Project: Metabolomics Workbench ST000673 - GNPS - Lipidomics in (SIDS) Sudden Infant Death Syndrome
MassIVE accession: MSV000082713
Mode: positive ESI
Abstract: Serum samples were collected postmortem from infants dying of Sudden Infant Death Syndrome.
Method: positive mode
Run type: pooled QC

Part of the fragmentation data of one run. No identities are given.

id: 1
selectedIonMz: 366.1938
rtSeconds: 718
peaks:
  84.084: 2
  88.113: 72
  102.128: 1
  116.141: 1
  181.060: 1
  201.047: 10
  223.107: 2
  257.206: 2
  263.020: 1
  265.136: 2
  279.094: 100
  282.180: 3
  283.141: 2
  283.179: 3
  313.256: 1
  324.199: 2
  331.246: 5
  349.227: 2
  349.251: 2
  349.281: 3
  366.199: 35

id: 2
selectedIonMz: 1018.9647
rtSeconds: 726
peaks:
  577.517: 3
  605.550: 11
  633.581: 7
  661.613: 11
  663.631: 1
  689.642: 7
  691.660: 1
  717.674: 11
  719.690: 19
  745.703: 5
  1001.938: 1
  1018.972: 100

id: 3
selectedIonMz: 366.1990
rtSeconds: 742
peaks:
  84.085: 2
  88.113: 75
  102.129: 2
  181.062: 2
  196.105: 1
  201.048: 12
  223.108: 3
  257.210: 4
  265.124: 2
  279.093: 100
  282.182: 3
  283.180: 2
  296.919: 2
  306.157: 2
  314.927: 2
  324.198: 3
  331.252: 8
  331.955: 3
  349.172: 2
  349.214: 2
  349.262: 4
  366.198: 36

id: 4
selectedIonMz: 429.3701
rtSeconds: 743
peaks:
  88.114: 4
  89.118: 1
  102.130: 2
  116.146: 1
  137.098: 2
  149.097: 2
  163.111: 5
  165.091: 24
  175.111: 1
  177.090: 3
  191.107: 3
  201.126: 1
  203.140: 1
  205.122: 3
  219.137: 2
  303.229: 2
  309.171: 1
  317.248: 1
  383.333: 10
  401.341: 2
  411.360: 2
  429.373: 100

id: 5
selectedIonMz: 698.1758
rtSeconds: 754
peaks:
  498.150: 2
  521.139: 10
  550.179: 1
  579.140: 1
  594.168: 17
  638.157: 100
  656.168: 6
  698.180: 53

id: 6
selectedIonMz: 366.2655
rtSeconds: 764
peaks:
  88.113: 76
  102.128: 1
  201.047: 9
  223.106: 3
  263.020: 1
  279.093: 100
  282.183: 3
  283.176: 2
  314.926: 2
  324.194: 2
  331.253: 8
  331.950: 1
  348.975: 1
  349.201: 2
  349.239: 1
  349.277: 2
  349.308: 1
  366.265: 26

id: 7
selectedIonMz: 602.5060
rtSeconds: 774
peaks:
  88.077: 1
  88.113: 29
  89.061: 1
  133.085: 1
  178.115: 1
  415.253: 2
  416.259: 3
  417.259: 5
  525.217: 1
  537.249: 3
  585.446: 1
  602.499: 100

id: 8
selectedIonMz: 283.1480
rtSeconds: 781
peaks:
  88.114: 15
  89.115: 5
  96.951: 8
  102.969: 10
  114.961: 100
  127.085: 7
  140.069: 7
  154.095: 10
  162.989: 11
  171.022: 32
  196.144: 27
  222.997: 6
  223.052: 8
  223.104: 9
  224.100: 9
  227.087: 26
  238.974: 9
  241.153: 14
  241.171: 5
  265.157: 6
  265.221: 11
  266.165: 8

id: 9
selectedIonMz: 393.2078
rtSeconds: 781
peaks:
  57.072: 3
  71.089: 4
  72.091: 3
  88.111: 3
  149.023: 100
  150.027: 94
  151.028: 52
  167.035: 10
  168.037: 14
  169.037: 9
  272.939: 4
  279.168: 4
  280.163: 7
  281.166: 8
  308.199: 5
  310.192: 3
  315.012: 4
  315.931: 8
  332.960: 6
  333.023: 9
  374.966: 3
  393.213: 92

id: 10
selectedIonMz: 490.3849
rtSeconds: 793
peaks:
  55.058: 1
  74.101: 1
  83.086: 4
  88.114: 9
  89.058: 1
  100.113: 52
  102.128: 2
  133.091: 1
  149.022: 2
  167.034: 1
  391.283: 3
  407.216: 1
  455.336: 4
  455.349: 1
  473.246: 2
  473.300: 4
  473.339: 2
  473.371: 3
  490.389: 100

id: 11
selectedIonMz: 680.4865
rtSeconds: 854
peaks:
  383.136: 1
  439.203: 3
  495.268: 16
  551.331: 20
  607.391: 30
  620.183: 2
  663.454: 100
  680.482: 18

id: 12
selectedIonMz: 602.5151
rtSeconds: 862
peaks:
  88.076: 1
  88.114: 40
  89.060: 1
  133.087: 1
  134.091: 1
  177.110: 1
  416.261: 3
  417.262: 4
  525.212: 1
  585.442: 1
  585.458: 1
  602.509: 100

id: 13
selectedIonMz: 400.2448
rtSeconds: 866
peaks:
  74.099: 3
  88.075: 1
  88.113: 100
  89.060: 1
  102.129: 2
  121.066: 1
  133.087: 1
  165.089: 1
  271.152: 6
  311.296: 1
  341.178: 2
  365.347: 1
  382.319: 1
  383.214: 1
  383.233: 2
  383.278: 10
  400.250: 55

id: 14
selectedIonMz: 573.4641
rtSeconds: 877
peaks:
  59.063: 17
  88.115: 1
  182.177: 1
  356.294: 1
  372.226: 1
  372.244: 1
  384.320: 1
  387.215: 1
  423.282: 2
  437.214: 1
  451.912: 1
  453.197: 2
  491.326: 1
  511.916: 2
  513.167: 1
  513.191: 2
  513.214: 1
  538.324: 6
  538.463: 3
  538.493: 1
  556.431: 1
  573.463: 100

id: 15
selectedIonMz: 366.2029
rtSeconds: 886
peaks:
  88.113: 62
  201.046: 9
  223.073: 1
  223.106: 3
  257.210: 2
  263.014: 1
  279.093: 100
  282.178: 2
  313.251: 1
  314.920: 1
  324.193: 2
  331.251: 5
  331.952: 1
  349.238: 1
  349.268: 1
  366.200: 35

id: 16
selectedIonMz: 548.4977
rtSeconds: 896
peaks:
  88.113: 3
  102.128: 3
  107.050: 17
  121.065: 2
  149.060: 40
  163.112: 6
  167.070: 24
  205.124: 3
  219.175: 4
  419.352: 93
  475.414: 100
  489.256: 1
  513.409: 2
  531.266: 1
  531.406: 1
  531.478: 16
  548.505: 100

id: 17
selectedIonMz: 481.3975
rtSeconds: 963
peaks:
  88.113: 44
  89.116: 21
  90.118: 3
  116.143: 1
  132.139: 3
  140.139: 2
  257.006: 4
  373.962: 7
  394.222: 8
  394.248: 3
  413.265: 20
  421.219: 3
  446.372: 8
  464.384: 12
  481.398: 100

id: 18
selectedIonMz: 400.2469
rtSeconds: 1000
peaks:
  74.099: 3
  88.113: 100
  102.129: 2
  121.065: 1
  271.155: 8
  311.293: 1
  313.187: 1
  339.980: 1
  341.180: 2
  365.340: 2
  382.312: 1
  382.331: 1
  383.238: 3
  383.280: 11
  383.357: 1
  400.249: 53

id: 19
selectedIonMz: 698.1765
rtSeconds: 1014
peaks:
  498.149: 2
  521.141: 12
  550.184: 1
  579.142: 2
  594.169: 18
  638.158: 100
  656.167: 6
  698.178: 54

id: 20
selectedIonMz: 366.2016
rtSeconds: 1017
peaks:
  88.113: 70
  102.130: 1
  149.023: 1
  181.061: 1
  201.045: 11
  223.106: 4
  261.997: 1
  279.093: 100
  279.186: 2
  282.186: 2
  296.917: 1
  324.196: 2
  331.254: 7
  349.239: 1
  349.266: 1
  349.307: 1
  366.200: 35

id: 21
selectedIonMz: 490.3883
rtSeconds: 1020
peaks:
  55.059: 1
  83.086: 4
  88.113: 8
  100.113: 47
  102.129: 2
  133.089: 1
  143.157: 2
  149.022: 2
  327.285: 1
  391.285: 3
  395.223: 2
  403.203: 2
  407.192: 2
  407.214: 2
  413.288: 1
  455.326: 3
  455.349: 2
  473.311: 6
  473.336: 2
  473.351: 1
  473.465: 1
  490.390: 100

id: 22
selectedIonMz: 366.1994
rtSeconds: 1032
peaks:
  88.113: 62
  181.062: 1
  201.046: 12
  223.106: 4
  279.094: 100
  279.184: 1
  282.182: 2
  313.255: 1
  314.930: 1
  324.194: 2
  331.254: 5
  349.207: 1
  349.279: 4
  366.199: 34

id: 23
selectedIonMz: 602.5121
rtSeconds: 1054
peaks:
  88.113: 37
  133.087: 1
  415.249: 1
  416.261: 2
  417.261: 4
  525.230: 1
  585.449: 1
  602.511: 100

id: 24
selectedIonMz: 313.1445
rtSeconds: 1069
peaks:
  65.043: 3
  88.114: 2
  91.056: 73
  105.028: 2
  121.030: 3
  149.023: 100
  164.923: 4
  170.122: 3
  183.106: 3
  205.086: 30
  212.130: 6
  226.137: 2
  226.987: 2
  239.073: 4
  240.145: 2
  249.903: 3
  254.156: 3
  269.037: 6
  296.165: 2
  296.189: 3
  296.221: 3
  313.143: 46

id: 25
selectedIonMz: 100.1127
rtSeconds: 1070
peaks:
  53.044: 4
  55.057: 100
  58.067: 4
  59.057: 1
  59.067: 3
  83.087: 72
  100.114: 82

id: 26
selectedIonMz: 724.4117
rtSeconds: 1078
peaks:
  88.076: 1
  88.114: 15
  361.270: 1
  367.336: 2
  369.351: 2
  385.336: 1
  451.344: 3
  617.169: 5
  619.202: 1
  664.187: 2
  683.231: 10
  724.403: 100

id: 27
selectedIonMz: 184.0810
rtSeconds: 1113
peaks:
  59.065: 4
  82.999: 100
  84.082: 11
  101.009: 49
  101.109: 48
  101.953: 6
  111.003: 2
  124.023: 51
  125.026: 3
  125.107: 4
  127.085: 2
  127.099: 1
  142.038: 3
  142.097: 3
  142.108: 2
  143.018: 19
  143.056: 40
  161.064: 3
  166.095: 3
  167.071: 2
  167.111: 6
  184.083: 25
